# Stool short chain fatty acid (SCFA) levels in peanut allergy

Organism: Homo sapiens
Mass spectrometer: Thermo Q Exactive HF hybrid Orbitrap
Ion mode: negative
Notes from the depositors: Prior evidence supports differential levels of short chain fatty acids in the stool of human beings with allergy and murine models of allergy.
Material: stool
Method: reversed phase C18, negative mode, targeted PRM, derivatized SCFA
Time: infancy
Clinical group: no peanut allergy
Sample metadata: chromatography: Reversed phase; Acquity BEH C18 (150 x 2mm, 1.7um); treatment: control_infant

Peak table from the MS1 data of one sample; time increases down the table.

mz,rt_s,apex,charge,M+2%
235.991,385,2.4e4,-,-
207.984,385,8.2e3,-,-
231.871,386,5.9e3,-,-
187.894,386,5.7e3,-,-
253.031,386,6.4e3,-,-
362.148,386,1.3e4,-,-
235.850,386,7.5e3,-,-
353.857,387,5.9e3,-,-
202.929,387,5.9e3,-,-
195.907,388,6.0e3,-,-
159.886,388,6.0e3,-,-
184.897,388,5.9e3,-,-
235.862,388,2.4e4,-,-
174.997,388,1.1e4,-,-
264.063,388,1.1e4,-,-
202.918,389,5.8e3,-,-
320.904,389,6.7e3,-,-
345.038,389,5.8e3,-,-
185.081,389,6.9e3,-,-
332.922,389,5.9e3,-,-
265.890,390,1.5e4,-,-
353.857,390,6.1e3,-,-
165.055,390,7.8e3,-,-
191.019,390,7.7e3,-,-
235.850,390,7.3e3,-,-
252.099,390,9.4e3,-,-
235.991,391,2.4e4,-,-
207.984,391,8.6e3,-,-
174.828,391,6.0e3,-,-
317.831,391,6.0e3,-,-
212.998,391,5.9e3,-,-
231.871,391,6.1e3,-,-
242.875,391,5.9e3,-,-
370.887,392,5.7e3,-,-
266.079,392,1.0e4,-,-
265.031,392,5.8e3,-,-
291.110,393,6.3e3,-,-
420.860,393,6.1e3,-,-
174.828,393,5.9e3,-,-
379.821,393,5.6e3,-,-
179.034,393,8.0e3,-,-
209.920,393,7.7e3,-,-
235.862,394,2.4e4,-,-
174.998,394,1.1e4,-,-
313.032,394,8.4e3,-,-
342.131,394,6.8e3,-,-
165.019,394,1.5e4,-,-
196.894,394,6.0e3,-,-
388.137,394,6.6e3,-,-
250.084,394,9.9e3,-,-
445.191,394,6.1e3,-,-
229.901,394,5.8e3,-,-
247.004,395,5.9e3,-,-
353.857,395,5.7e3,-,-
220.988,395,6.1e3,-,-
183.007,396,5.7e3,-,-
238.083,396,3.0e4,-,-
337.116,396,1.6e4,-,-
308.053,396,7.7e3,-,-
235.850,396,7.3e3,-,-
315.028,396,5.8e3,-,-
207.984,396,8.2e3,-,-
429.860,397,6.9e3,-,-
235.991,397,2.4e4,-,-
280.094,397,2.2e4,-,-
265.031,397,6.2e3,-,-
181.011,398,6.8e3,-,-
231.009,398,6.6e3,-,-
182.977,398,6.5e3,-,-
301.932,398,2.0e4,-,-
247.963,398,8.2e3,-,-
307.968,398,6.2e3,-,-
310.963,399,9.5e3,-,-
368.890,399,8.0e3,-,-
201.018,399,7.4e3,-,-
185.081,399,6.7e3,-,-
327.880,399,6.0e3,-,-
359.946,399,1.2e4,-,-
377.951,399,1.1e4,-,-
174.997,399,1.1e4,-,-
293.900,399,8.4e3,-,-
349.917,399,6.6e3,-,-
252.099,399,7.9e3,-,-
194.905,399,7.4e3,-,-
160.982,400,5.9e3,-,-
294.121,400,1.3e4,-,-
219.931,400,6.2e3,-,-
187.894,400,5.7e3,-,-
166.926,402,1.0e4,-,-
207.984,402,8.0e3,-,-
195.005,402,6.6e3,-,-
209.079,402,6.3e3,-,-
202.929,402,6.0e3,-,-
235.990,402,2.2e4,-,-
235.850,402,7.0e3,-,-
238.047,402,1.7e4,-,-
345.864,403,6.5e3,-,-
161.002,403,6.1e3,-,-
444.130,403,6.4e3,-,-
394.119,404,8.8e3,-,-
359.872,404,5.7e3,-,-
327.860,404,6.4e3,-,-
209.079,404,5.9e3,-,-
174.828,404,5.8e3,-,-
235.862,405,2.3e4,-,-
152.978,405,5.7e3,-,-
264.063,405,1.1e4,-,-
243.009,405,7.1e3,-,-
159.102,405,5.7e3,-,-
376.056,405,9.4e3,-,-
280.058,405,2.0e4,-,-
292.131,405,1.2e4,-,-
254.892,405,5.7e3,-,-
319.105,406,1.3e4,-,-
487.238,406,9.8e3,-,-
403.075,406,9.8e3,-,-
376.040,406,9.6e3,-,-
174.997,406,1.1e4,-,-
219.045,406,6.5e3,-,-
436.970,406,6.7e3,-,-
483.206,407,7.2e3,-,-
485.222,407,7.2e3,-,-
372.903,408,6.0e3,-,-
187.038,409,1.1e4,-,-
154.990,409,6.3e3,-,-
165.030,409,1.2e4,-,-
273.923,409,5.7e3,-,-
315.834,410,8.1e3,-,-
187.018,410,6.4e3,-,-
150.998,410,7.0e3,-,-
295.882,410,6.7e3,-,-
323.014,410,5.7e3,-,-
159.065,410,5.7e3,-,-
234.984,410,5.7e3,-,-
224.979,410,5.7e3,-,-
281.006,410,7.5e3,-,-
321.912,410,6.1e3,-,-
158.081,410,8.2e3,-,-
442.895,410,7.5e3,-,-
175.968,411,8.1e3,-,-
235.860,411,2.1e4,-,-
168.980,411,9.3e3,-,-
259.934,411,8.7e3,-,-
236.759,411,1.8e4,-,-
319.002,411,9.2e3,-,-
287.016,411,7.2e3,-,-
202.997,411,6.8e3,-,-
274.020,411,6.6e3,-,-
235.003,412,8.7e3,-,-
190.993,412,8.3e3,-,-
213.016,412,7.0e3,-,-
287.913,412,8.3e3,-,-
341.005,412,7.6e3,-,-
245.989,412,7.3e3,-,-
201.906,412,1.3e4,-,-
349.995,412,1.1e4,-,-
152.996,412,9.9e3,-,-
266.990,412,8.6e3,-,-
333.018,412,7.0e3,-,-
277.097,412,1.4e4,-,-
260.004,412,1.4e4,-,-
282.095,412,1.1e4,-,-
242.990,412,9.7e3,-,-
301.120,413,1.8e4,-,-
180.923,413,1.7e4,-,-
238.994,413,1.6e4,-,-
207.008,413,1.4e4,-,-
188.100,413,1.4e4,-,-
363.029,413,1.4e4,-,-
396.892,413,1.3e4,-,-
200.919,413,9.3e3,-,-
154.014,413,2.7e4,-,-
317.025,413,2.2e4,-,-
272.899,413,1.4e4,-,-
188.933,413,1.1e4,-,-
174.998,413,1.1e4,-,-
293.031,413,1.0e4,-,-
416.133,414,1.8e4,-,-
229.874,414,1.6e4,-,-
211.000,414,1.6e4,-,-
181.009,414,1.5e4,-,-
155.873,414,1.5e4,-,-
391.110,414,1.4e4,-,-
359.104,414,1.3e4,-,-
170.098,414,2.8e4,-,-
235.991,414,2.6e4,-,-
484.123,414,2.4e4,-,-
362.147,414,2.3e4,-,-
272.981,414,1.8e4,-,-
190.947,414,1.8e4,-,-
243.947,414,1.6e4,-,-
196.947,414,1.5e4,-,-
173.002,414,1.3e4,-,-
306.997,414,1.2e4,-,-
207.984,414,1.2e4,-,-
322.887,414,1.1e4,-,-
291.884,414,9.5e3,-,-
305.023,414,8.6e3,-,-
258.103,414,2.3e4,-,-
275.094,414,2.2e4,-,-
